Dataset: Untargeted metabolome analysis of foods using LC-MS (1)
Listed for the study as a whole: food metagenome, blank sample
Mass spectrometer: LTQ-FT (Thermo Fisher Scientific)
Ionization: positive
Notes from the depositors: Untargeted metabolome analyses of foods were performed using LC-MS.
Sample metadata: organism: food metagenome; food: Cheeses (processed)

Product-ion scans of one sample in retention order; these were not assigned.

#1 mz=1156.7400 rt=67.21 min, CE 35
strong (>30%): 1007.848 585.498
medium (5-30%): 871.552 682.565 996.786 567.297 370.669 890.139

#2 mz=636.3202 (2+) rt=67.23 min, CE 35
strong (>30%): 1106.310 882.393 959.190 953.480 553.703 390.217
medium (5-30%): 313.156 818.120 319.055 717.433 864.674 479.979 837.345 526.677 735.392 618.371 925.545 570.367 281.206 747.784
weak (<5%): 617.422 219.931

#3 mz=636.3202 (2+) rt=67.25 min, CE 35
strong (>30%): 1106.481 953.445 882.447 390.208 553.976 959.132 1107.395 554.943
medium (5-30%): 960.435 730.801 864.448 806.538 860.590 883.599 319.120 861.657 859.311 480.311 506.047 230.890 313.341 491.429

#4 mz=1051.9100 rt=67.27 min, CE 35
strong (>30%): 1021.081 757.098 936.982 1015.221 987.854 916.135
medium (5-30%): 871.566 1030.322 735.656 1027.296 839.737 1026.158 554.521 347.755 770.282 567.613 475.150 469.562 565.278 790.138

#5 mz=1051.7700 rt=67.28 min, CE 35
strong (>30%): 1000.036
medium (5-30%): 534.126 670.664 1000.776
weak (<5%): 863.678

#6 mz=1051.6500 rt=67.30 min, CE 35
strong (>30%): 918.246 1004.989
medium (5-30%): 1033.945 919.460 711.628 450.911 904.398
weak (<5%): 955.022 899.943 951.364

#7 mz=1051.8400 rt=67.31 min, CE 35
strong (>30%): 1036.461 874.625 950.900
medium (5-30%): 576.372 947.839 938.867 1007.842 475.515 619.156 957.142 904.641 923.101 635.492 964.008 1021.998
weak (<5%): 798.514

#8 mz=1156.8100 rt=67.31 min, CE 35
strong (>30%): 1007.585 826.238 682.664 684.326
medium (5-30%): 666.530 915.021 527.995 863.280 1139.359 841.707 455.358 703.944 750.024 1099.948 1034.725 881.708 910.477 431.421

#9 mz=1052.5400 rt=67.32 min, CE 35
strong (>30%): 735.464 887.530
medium (5-30%): 491.202 965.591 806.529 1027.069 930.393 788.480 869.393 570.331 904.635 870.520 724.300
weak (<5%): 641.337 643.482 326.162 935.789 760.065 1034.736 542.232 778.438 661.232

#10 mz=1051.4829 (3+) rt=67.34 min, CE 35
strong (>30%): 1984.141 1994.622 1992.122
medium (5-30%): 1998.042 1822.349 1942.200 1989.696 1976.503 1955.777 1739.683 1961.721 1978.572
weak (<5%): 1159.033 1973.145 1974.223 1908.837 1887.453 1954.670 1936.011 1917.678 1873.051 1933.007

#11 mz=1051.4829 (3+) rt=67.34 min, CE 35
strong (>30%): 1985.249 1942.303 1963.954 1992.942 1910.006 1932.614 1036.276
medium (5-30%): 1963.241 1887.851 1943.264 1197.800 1004.969 1938.032 1211.724 1946.049 1897.287 1216.219 1776.749 1991.961 1273.856 1982.516 1969.144

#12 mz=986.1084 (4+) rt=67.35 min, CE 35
strong (>30%): 1958.759 1063.601 1949.635 942.453 1965.243 1103.525
medium (5-30%): 1980.929 1996.402 1942.884 1989.701 1984.279 1931.353 1068.534 1973.897 1981.557 1144.172 967.512 1161.711 1977.394 1007.472 1196.126 1856.614

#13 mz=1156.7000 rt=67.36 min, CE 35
strong (>30%): 682.608 654.531 1044.607 960.951 764.402 848.942 731.399 1067.480 789.589
medium (5-30%): 910.738 506.374 900.540

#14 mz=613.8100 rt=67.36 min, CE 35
strong (>30%): 595.669 596.639
medium (5-30%): 515.660 455.250 514.083 523.919 281.173 604.401 313.230 572.386 509.474 556.575 464.974 253.195 578.411 392.697 569.332 532.668 301.143 570.412 395.408
weak (<5%): 448.063

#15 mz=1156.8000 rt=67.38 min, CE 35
strong (>30%): 1130.468 1041.683 682.606 1007.655 930.927 1058.737 1120.848 1094.922
medium (5-30%): 585.408 1131.314 898.915 571.513 960.561 583.967 637.716 624.429 932.261

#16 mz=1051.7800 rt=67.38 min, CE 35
strong (>30%): 1030.674 492.387
medium (5-30%): 737.890 1035.059 870.514 955.801 419.143

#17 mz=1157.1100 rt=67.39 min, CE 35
strong (>30%): 1130.680 943.744 837.599 1089.693
medium (5-30%): 898.663 989.822 998.633 1057.455 718.089 1097.290 964.262 1071.611 921.849 1093.506 583.382 610.289 682.731 1096.024 1029.905 651.034 1137.367 592.189

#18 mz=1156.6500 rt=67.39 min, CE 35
strong (>30%): 340.698 683.001 1007.573 654.423 554.115

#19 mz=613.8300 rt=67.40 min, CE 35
strong (>30%): 596.393 403.371 540.047 595.380 553.777 590.821 530.674 501.764 351.360 544.931 567.327 578.545 468.841 562.320 541.033 448.481 367.267
medium (5-30%): 369.319 343.366 495.552 483.378 318.101

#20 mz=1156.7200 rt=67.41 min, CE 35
strong (>30%): 1061.594 1118.485 692.579 682.670
medium (5-30%): 691.532 509.416 1107.649 1145.086 1111.820 1060.290 468.512 1007.702 954.000 513.274 1156.716 341.995 430.147

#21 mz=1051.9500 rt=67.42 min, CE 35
strong (>30%): 1022.802 1004.681 851.311
medium (5-30%): 923.552 926.725 744.715 466.003 731.581 598.488 1034.395

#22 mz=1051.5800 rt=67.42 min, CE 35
strong (>30%): 1015.421 1004.341 985.730 1033.314 838.969 1008.701
medium (5-30%): 835.609 1029.760 919.056 1032.459 898.425 551.549 943.326 588.947 278.134

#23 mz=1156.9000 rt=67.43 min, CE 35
strong (>30%): 1105.499 989.051 1133.411 1007.556 1004.644 682.399 1134.927 960.636 685.567 1134.161 1102.261 957.872
medium (5-30%): 475.157 1042.870 1118.458 486.377 730.882 823.280

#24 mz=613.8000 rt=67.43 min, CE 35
strong (>30%): 559.270 492.050 310.154 525.520 293.802 394.167 491.366 414.232 497.491 183.989 318.226
medium (5-30%): 421.154 321.375 367.422 309.205 253.283

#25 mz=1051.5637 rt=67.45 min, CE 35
strong (>30%): 936.800 1001.066 399.404
medium (5-30%): 999.429 834.672

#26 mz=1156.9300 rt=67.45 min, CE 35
strong (>30%): 1128.745 1085.120 838.175 1066.752 1092.982
medium (5-30%): 1138.727 1007.632 954.522 682.594 1126.527 599.258 1003.660 893.109 908.484 801.332 1095.936 929.467 1093.806

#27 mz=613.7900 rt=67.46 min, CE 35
strong (>30%): 482.934 491.996 567.434 537.081 505.033 540.383 553.485 499.508 551.146 595.185 467.557 557.514
medium (5-30%): 458.001 582.512 451.036 327.249 209.091 565.499 413.279 469.447 295.204 501.030

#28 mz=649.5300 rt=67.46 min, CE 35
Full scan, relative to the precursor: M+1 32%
strong (>30%): 183.826 631.465
medium (5-30%): 603.578 605.390 561.076 524.258 394.833 229.048 578.575 601.858 351.334
weak (<5%): 585.361 633.382 533.133 535.399 490.435 230.235 575.260 341.365 590.220 337.213 406.322

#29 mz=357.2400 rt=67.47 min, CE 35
strong (>30%): 339.349
medium (5-30%): 321.259
weak (<5%): 245.098 263.204 307.196 308.110 310.286 304.813 254.990 283.230

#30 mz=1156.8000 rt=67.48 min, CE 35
strong (>30%): 1015.449 992.730 1116.936 858.696 554.549
medium (5-30%): 784.638 394.243 520.369 1007.919
